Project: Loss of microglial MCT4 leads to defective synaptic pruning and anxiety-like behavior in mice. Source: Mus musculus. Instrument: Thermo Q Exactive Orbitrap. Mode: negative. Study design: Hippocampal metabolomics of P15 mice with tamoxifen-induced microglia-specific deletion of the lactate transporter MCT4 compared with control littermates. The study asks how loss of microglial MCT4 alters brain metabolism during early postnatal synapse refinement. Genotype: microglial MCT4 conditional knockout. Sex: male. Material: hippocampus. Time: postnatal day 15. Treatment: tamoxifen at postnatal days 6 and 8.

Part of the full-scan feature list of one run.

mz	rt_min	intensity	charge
323.028	0.56	2.1e6	1
173.015	0.56	1.3e6	-
292.923	0.56	1.2e6	-
421.005	0.56	7.6e5	1
326.988	0.56	4.4e5	-
196.894	0.56	4.0e5	-
98.972	0.56	2.5e5	-
390.900	0.56	1.9e5	-
314.905	0.56	1.7e5	-
216.927	0.56	1.6e5	-
96.971	0.56	1.4e5	-
173.517	0.56	1.3e5	-
640.970	0.56	1.3e5	-
793.063	0.56	1.2e5	-
347.039	0.56	1.1e7	1
445.016	0.56	3.3e6	1
191.019	0.56	2.6e6	1
362.050	0.56	2.6e6	1
542.993	0.56	4.9e5	-
460.027	0.56	4.0e5	1
695.086	0.56	3.7e5	1
267.073	0.56	3.7e5	-
494.092	0.56	3.0e5	1
180.520	0.56	2.1e5	-
96.971	0.56	2.0e5	-
158.924	0.56	1.8e5	-
266.004	0.56	1.8e5	-
96.964	0.56	1.7e5	-
710.097	0.56	1.5e5	-
146.044	0.57	8.6e7	1
132.029	0.57	2.8e7	1
128.034	0.57	1.0e7	1
244.022	0.57	2.4e6	1
102.054	0.57	1.8e6	1
132.945	0.57	9.3e5	-
230.006	0.57	7.9e5	1
88.039	0.57	7.9e5	1
445.051	0.57	5.7e5	1
273.038	0.57	4.7e5	1
147.042	0.57	3.1e5	-
